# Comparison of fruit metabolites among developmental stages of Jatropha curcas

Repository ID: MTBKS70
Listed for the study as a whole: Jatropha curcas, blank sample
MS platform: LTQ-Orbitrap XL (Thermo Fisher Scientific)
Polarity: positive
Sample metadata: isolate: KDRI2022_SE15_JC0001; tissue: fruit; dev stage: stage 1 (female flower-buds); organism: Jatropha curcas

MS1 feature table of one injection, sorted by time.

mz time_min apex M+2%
238.092 9.72 2.2e5 -
157.013 9.72 1.9e5 -
599.058 9.72 1.4e5 -
793.073 9.72 1.4e5 -
423.017 9.72 1.2e5 -
631.007 9.72 1.1e5 -
407.031 9.72 1.1e5 -
346.124 9.72 9.7e4 -
786.142 9.72 7.9e4 -
308.021 9.75 5.2e5 -
438.980 9.75 2.5e5 -
212.008 9.75 2.2e5 -
160.060 9.75 1.2e5 -
615.035 9.75 1.1e5 -
906.429 9.75 1.1e5 -
621.052 9.75 8.9e4 -
188.092 9.78 4.4e5 -
278.572 9.78 1.6e5 -
290.134 9.78 1.6e5 -
437.973 9.78 1.2e5 -
206.102 9.81 3.0e5 -
314.144 9.81 1.6e5 -
206.066 9.81 1.5e5 -
1101.695 9.84 3.4e5 22
136.507 9.84 1.4e5 -
157.021 9.84 9.5e4 -
287.980 9.84 9.4e4 -
309.021 9.87 1.3e5 -
171.149 9.90 3.9e5 -
351.050 9.90 1.0e5 -
284.266 9.93 1.2e5 -
158.081 9.97 8.4e4 -
177.034 10.00 3.7e5 -
812.419 10.00 8.7e4 -
176.055 10.03 1.5e5 -
246.145 10.03 8.5e4 -
116.053 10.06 1.2e5 -
217.118 10.06 1.1e5 -
239.112 10.06 1.1e5 -
256.139 10.06 1.1e5 -
215.139 10.10 2.5e5 -
315.071 10.16 1.6e5 -
551.351 10.20 1.2e5 -
269.247 10.20 1.2e5 -
234.061 10.23 3.0e5 -
162.076 10.26 6.5e5 -
332.134 10.26 6.3e5 -
201.993 10.26 1.2e5 -
206.066 10.26 1.1e5 -
646.256 10.26 1.0e5 -
144.065 10.26 8.3e4 -
123.055 10.30 4.3e5 -
170.081 10.33 5.8e5 -
245.113 10.33 3.8e5 -
177.034 10.33 3.7e5 -
328.321 10.33 1.1e5 -
281.247 10.33 9.2e4 -
103.112 10.36 6.8e5 -
188.092 10.36 4.6e5 -
206.102 10.36 3.5e5 -
174.076 10.36 2.6e5 -
176.055 10.39 1.2e5 -
130.050 10.46 8.2e5 -
1118.722 10.49 1.7e5 -
219.134 10.49 1.6e5 -
310.666 10.58 1.6e5 -
308.081 10.61 7.4e5 -
319.062 10.61 2.9e5 -
269.161 10.64 1.7e5 -
541.281 10.68 1.2e5 -
234.061 10.71 2.8e5 -
195.063 10.71 8.1e4 -
119.107 10.74 9.9e4 -
177.034 10.77 4.1e5 -
176.092 10.77 1.1e5 -
811.918 10.80 2.9e5 -
195.088 10.80 2.0e5 -
223.058 10.80 9.3e4 -
297.058 10.80 8.0e4 -
300.289 10.83 1.4e5 -
185.117 10.83 1.1e5 -
199.133 10.83 9.2e4 -
171.101 10.83 8.0e4 -
103.112 10.90 7.4e5 -
177.034 10.90 3.9e5 -
205.118 10.90 1.9e5 -
134.987 10.90 1.8e5 -
255.232 10.93 3.8e5 -
193.071 10.93 1.0e5 -
160.108 10.93 8.4e4 -
166.035 10.97 1.4e5 -
227.200 10.97 1.1e5 -
141.959 10.97 1.1e5 -
297.242 11.07 8.7e4 -
1119.726 11.10 1.3e5 -
361.064 11.10 7.9e4 -
132.102 11.14 6.6e5 -
219.134 11.14 1.8e5 -
267.268 11.14 1.2e5 -
182.985 11.14 9.0e4 -
489.146 11.17 1.6e5 -
264.071 11.20 2.5e5 -
330.059 11.23 1.8e5 -
391.284 11.27 2.4e5 -
206.102 11.37 1.2e5 -
224.076 11.37 1.2e5 -
172.060 11.40 8.7e4 -
232.129 11.43 8.1e4 -
269.081 11.47 1.2e5 -
176.055 11.50 8.8e4 -
213.105 11.50 8.0e4 -
103.112 11.53 6.4e5 -
130.602 11.53 1.5e5 -
221.092 11.56 8.1e5 -
189.123 11.56 2.6e5 -
264.071 11.59 3.6e5 -
260.197 11.59 2.4e5 -
107.599 11.59 1.4e5 -
611.287 11.59 1.0e5 -
260.160 11.62 1.5e5 -
162.529 11.62 8.3e4 -
190.071 11.65 4.2e5 -
513.104 11.65 2.8e5 -
139.050 11.65 2.6e5 -
147.065 11.65 2.4e5 -
233.149 11.65 1.6e5 -
315.040 11.65 1.5e5 -
264.050 11.65 1.2e5 -
183.042 11.65 1.1e5 -
757.174 11.65 1.1e5 -
361.064 11.65 1.0e5 -
1123.677 11.65 9.0e4 -
229.154 11.68 4.8e5 -
132.104 11.68 4.1e5 -
129.055 11.68 1.2e5 -
376.171 11.68 1.2e5 -
224.076 11.68 9.6e4 -
345.001 11.68 8.9e4 -
245.082 11.68 7.9e4 -
387.061 11.71 9.0e4 -
784.272 11.71 8.5e4 -
398.202 11.74 2.1e5 -
319.150 11.74 8.0e4 -
385.128 11.77 6.1e5 -
284.134 11.77 3.2e5 -
818.412 11.77 1.9e5 -
132.107 11.77 1.3e5 -
188.115 11.77 1.1e5 -
188.121 11.77 9.2e4 -
170.065 11.77 8.9e4 -
739.250 11.77 8.0e4 -
374.144 11.80 1.6e5 -
246.144 11.80 1.3e5 -
212.092 11.80 1.3e5 -
103.112 11.83 5.6e5 -
334.160 11.83 1.6e5 -
175.108 11.83 1.5e5 -
314.144 11.83 1.1e5 -
279.029 11.86 4.9e5 10
321.076 11.86 3.1e5 -
249.055 11.86 2.5e5 -
310.139 11.86 8.1e4 -
283.128 11.86 7.9e4 -
230.024 11.89 4.2e5 -
227.139 11.89 1.4e5 -
180.123 11.89 1.2e5 -
207.008 11.89 1.2e5 -
178.144 11.89 1.2e5 -
261.018 11.89 1.1e5 -
297.039 11.89 8.8e4 -
279.159 11.89 8.4e4 -
143.070 11.89 8.1e4 -
188.055 11.92 5.8e5 -
346.054 11.92 2.4e5 -
461.697 11.92 1.5e5 -
161.081 11.92 1.3e5 -
320.181 11.92 1.0e5 -
248.034 11.92 1.0e5 -
364.196 11.92 9.5e4 -
101.023 11.92 9.2e4 -
170.045 11.92 9.2e4 -
297.108 11.92 8.6e4 -
369.129 11.92 7.9e4 -
219.134 11.95 3.4e5 -
247.165 11.95 3.0e5 -
260.160 11.95 2.3e5 -
276.155 11.95 1.6e5 -
176.092 11.98 6.0e5 -
338.144 11.98 8.6e4 -
247.129 12.01 4.1e5 -
171.149 12.01 3.9e5 -
193.131 12.01 3.5e5 -
534.202 12.01 1.8e5 -
318.166 12.01 1.7e5 -
242.158 12.01 1.2e5 -
237.090 12.01 1.0e5 -
704.224 12.01 7.9e4 -
233.113 12.04 2.4e5 -
517.176 12.04 1.0e5 -
304.150 12.04 8.1e4 -
